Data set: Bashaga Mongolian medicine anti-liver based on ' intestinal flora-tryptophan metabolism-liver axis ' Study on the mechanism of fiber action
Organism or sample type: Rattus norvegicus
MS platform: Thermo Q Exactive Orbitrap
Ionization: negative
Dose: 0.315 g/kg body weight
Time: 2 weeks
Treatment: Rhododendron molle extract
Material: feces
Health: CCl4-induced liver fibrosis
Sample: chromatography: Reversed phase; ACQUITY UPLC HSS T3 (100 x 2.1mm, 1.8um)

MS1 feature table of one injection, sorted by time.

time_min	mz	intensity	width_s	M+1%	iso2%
1.27	226.9654	4.5e6	9	12	13
1.27	243.9557	7.1e5	13	10	-
1.27	424.9081	6.4e5	6	29	-
1.27	408.9337	6.3e5	6	-	-
1.31	112.9843	3.5e6	9	2	-
1.31	294.9531	2.2e6	9	-	-
1.31	362.9407	1.4e6	6	-	-
1.31	248.9601	1.3e6	9	-	-
1.31	129.9746	1.3e6	11	-	-
1.31	264.9342	8.3e5	9	-	-
1.31	180.9721	8.0e5	7	-	-
1.42	146.9648	2.6e6	11	-	-
1.45	219.8449	1.0e6	8	-	-
1.45	132.0290	9.7e5	9	-	-
1.45	168.0268	6.9e5	8	-	-
1.45	221.8419	6.8e5	8	-	-
1.45	118.0497	6.4e5	11	-	-
1.49	146.0447	1.3e7	11	5	1
1.49	197.8072	9.6e6	6	2	46
1.49	195.8102	7.6e6	6	2	-
1.49	134.8934	4.2e6	13	-	-
1.49	226.0385	2.2e6	8	6	4
1.49	215.0321	2.2e6	8	5	35
1.49	128.0340	1.6e6	9	5	-
1.49	136.8904	1.4e6	13	-	-
1.49	201.8013	9.4e5	6	-	-
1.49	235.9414	8.4e5	9	-	-
1.49	278.9811	8.1e5	6	-	-
1.53	131.0814	2.9e6	11	4	-
1.53	174.0874	2.4e6	11	7	-
1.53	185.9857	1.0e6	6	-	-
1.53	179.0552	7.4e5	15	7	-
1.53	243.0176	6.2e5	11	-	-
1.56	231.0175	1.1e6	9	-	-
1.56	213.0068	7.5e5	9	-	-
1.60	227.0226	1.4e6	17	7	5
1.60	273.9103	1.3e6	11	-	-
1.60	275.9072	8.8e5	11	-	-
1.60	117.9274	7.4e5	122	-	-
1.60	256.0591	6.8e5	9	-	-
1.63	197.0118	8.7e5	15	5	-
1.67	498.1147	3.0e6	11	17	3
1.67	308.0986	7.8e5	9	-	-
1.70	185.0212	2.2e6	9	4	-
1.70	283.0781	1.2e6	17	8	12
1.70	404.1044	7.6e5	13	13	-
1.70	283.0606	7.2e5	15	8	5
1.70	181.0168	6.9e5	11	-	-
1.78	203.0667	2.1e6	11	7	-
1.78	187.1080	1.3e6	9	-	-
1.96	243.8990	4.2e6	36	-	-
1.96	245.8945	1.7e6	36	3	13
1.99	146.9375	6.1e5	67	3	-
2.27	146.0447	1.9e6	16	5	-
2.33	222.8293	6.6e5	40	-	-
2.33	249.8486	6.2e5	38	-	-
2.44	399.1141	2.8e6	11	15	3
2.44	134.0460	1.3e6	13	5	-
2.48	111.0187	1.1e6	11	-	-
2.48	251.0770	7.6e5	13	10	-
2.65	235.9257	6.1e5	21	4	-
2.71	250.9511	7.5e5	8	-	-
2.75	151.0251	9.1e6	8	5	-
2.75	135.0300	2.8e6	8	-	-
2.75	191.0011	1.9e6	8	6	-
2.75	158.0448	1.9e6	8	-	-
2.75	457.1198	1.4e6	10	18	-
2.75	167.0201	1.3e6	8	-	-
2.75	128.0341	1.2e6	10	-	-
2.75	160.0605	1.2e6	8	-	-
2.75	290.0881	7.7e5	8	-	-
2.75	172.0605	7.1e5	10	-	-
2.75	619.1720	6.5e5	10	28	-
2.78	188.0556	5.2e6	13	7	-
2.78	206.9962	3.9e6	8	7	-
2.78	264.0182	1.9e6	10	8	-
2.78	292.1037	1.4e6	10	11	-
2.78	287.9816	7.2e5	10	-	-
2.78	392.0290	6.9e5	10	21	-
2.82	251.0782	1.4e6	10	-	-
2.82	277.0187	1.0e6	8	-	-
2.85	182.0450	9.2e6	8	9	-
2.85	305.0335	7.8e6	8	11	3
2.85	138.0549	2.9e6	8	7	-
2.85	181.0358	1.7e6	8	-	-
2.85	775.2506	7.4e5	8	40	18
2.85	291.0543	6.3e5	11	-	-
2.92	165.0408	2.1e6	8	-	-
2.92	202.0714	9.4e5	11	-	-
2.92	377.0911	9.4e5	8	-	-
2.92	184.0607	7.1e5	11	-	-
2.96	307.0857	2.3e6	11	13	6
2.96	319.0857	8.0e5	11	12	-
2.96	147.0652	6.2e5	8	-	-
2.99	218.1029	3.0e6	11	9	-
2.99	131.0338	2.3e6	8	-	-
3.07	269.1507	6.1e5	9	-	-
3.10	206.0453	4.7e6	9	11	-
3.10	160.0394	2.2e6	9	-	-
3.10	162.0551	9.3e5	9	-	-
3.10	198.0402	8.7e5	11	-	-
3.14	263.0595	6.3e5	11	-	-
3.17	184.0607	2.3e6	9	-	-
3.17	303.0908	1.1e6	17	14	5
3.17	217.1077	8.3e5	13	-	-
3.17	115.0388	6.5e5	6	-	-
3.17	383.0919	6.1e5	13	-	-
3.21	134.8935	1.6e6	46	-	-
3.21	278.0668	1.2e6	9	15	-
3.24	469.0809	9.4e5	11	-	-
3.28	291.1272	1.6e6	9	-	-
3.32	162.0550	1.7e7	9	10	-
3.32	160.0394	6.9e6	9	8	-
3.32	206.0452	3.2e6	10	10	-
3.32	441.1223	1.8e6	13	27	-
3.32	455.1018	1.7e6	9	23	-
3.32	305.9709	9.5e5	11	-	-
3.32	259.1186	8.4e5	23	-	-
3.32	296.6168	7.7e5	12	30	-
3.32	215.0919	6.6e5	32	9	-
3.32	271.0473	6.3e5	6	-	-
3.39	259.1549	3.1e6	10	13	-
3.41	331.1201	3.7e6	10	16	-
3.41	345.1005	8.3e5	36	-	-
3.45	287.1863	1.3e7	10	15	-
3.45	333.1375	1.5e6	12	15	-
3.45	220.0609	8.2e5	10	-	-
3.45	437.0907	7.9e5	11	-	-
3.45	427.2334	7.0e5	23	25	-
3.45	295.1217	6.2e5	10	-	-
3.49	229.1440	1.0e7	11	13	-
3.49	165.0183	2.9e6	11	-	-
3.49	195.0655	2.1e6	9	-	-
3.49	121.0282	7.7e5	30	-	-
3.52	243.1234	2.1e7	11	13	-
3.52	361.2231	3.5e6	21	19	-
3.52	285.1706	2.5e6	25	14	-
3.52	487.2371	7.8e5	11	26	-
3.56	185.0270	1.6e6	9	-	-
3.56	144.0444	7.3e5	9	-	-
3.59	227.1284	4.2e6	11	14	-
3.59	307.0856	1.9e6	11	12	-
3.59	363.2388	1.4e6	9	18	-
3.59	379.2124	9.8e5	38	18	-
3.59	287.1499	8.6e5	42	-	-
3.59	441.1221	7.7e5	11	-	-
3.59	231.1233	6.2e5	13	-	-
3.63	241.1078	1.1e7	9	13	1
3.63	209.0449	4.0e6	9	10	-
3.63	445.1138	2.4e6	11	26	-
3.63	333.0979	2.4e6	9	20	-
3.63	243.1598	1.8e6	11	-	-
3.63	369.1124	1.3e6	9	-	-
3.63	289.0752	7.7e5	15	-	-
3.66	301.1655	3.6e7	8	17	2
3.66	593.3340	1.1e7	8	38	9
3.66	304.1222	6.3e6	13	12	5
3.66	173.0810	3.3e6	8	-	-
3.66	375.1084	2.6e6	13	19	-
3.66	371.1279	1.8e6	11	-	-
3.66	649.2878	1.7e6	11	31	-
3.66	286.1116	1.7e6	8	12	-
3.66	289.1655	1.5e6	13	19	-
3.66	405.1195	1.4e6	11	20	-
3.66	401.0905	1.4e6	8	-	-
3.66	447.1299	1.1e6	11	29	-
3.66	591.3183	8.0e5	11	31	-
3.66	381.1919	7.8e5	11	-	-
3.70	387.1084	9.4e6	10	22	-
3.70	403.1032	7.5e6	10	23	-
3.70	383.1281	3.1e6	8	-	-
3.70	419.2107	1.0e6	17	-	-
3.70	423.1692	1.0e6	21	22	-
3.70	275.1862	8.4e5	8	-	-
3.70	353.1273	8.1e5	10	-	-
3.70	283.1549	6.2e5	40	-	-
3.70	299.1498	6.1e5	23	-	-
3.73	315.1237	2.2e7	10	19	-
3.73	385.1437	1.3e7	8	18	-
3.73	265.0749	3.2e6	10	9	-
3.73	395.1708	2.6e6	8	27	-
3.73	347.2436	2.1e6	15	16	-
3.73	347.1137	1.9e6	17	24	-
3.73	405.1568	1.7e6	28	23	-
3.73	162.0550	1.5e6	10	-	-
3.73	359.2074	1.4e6	21	19	-
3.73	529.3380	1.2e6	19	29	-
3.73	131.0701	1.1e6	8	-	-
3.73	249.0800	9.8e5	13	-	-
3.73	225.1127	8.1e5	13	-	-
3.73	495.2961	7.8e5	21	30	-
3.73	412.1035	7.5e5	8	-	-
3.73	431.1739	6.4e5	38	-	-
3.73	355.0855	6.4e5	8	-	-
3.77	361.1292	2.2e7	8	20	-
3.77	343.2123	3.3e6	19	21	-
3.77	337.0386	1.9e6	8	-	-
3.77	317.1055	1.4e6	13	-	-
3.77	251.0592	1.4e6	6	-	-
3.77	363.1086	1.3e6	8	-	-
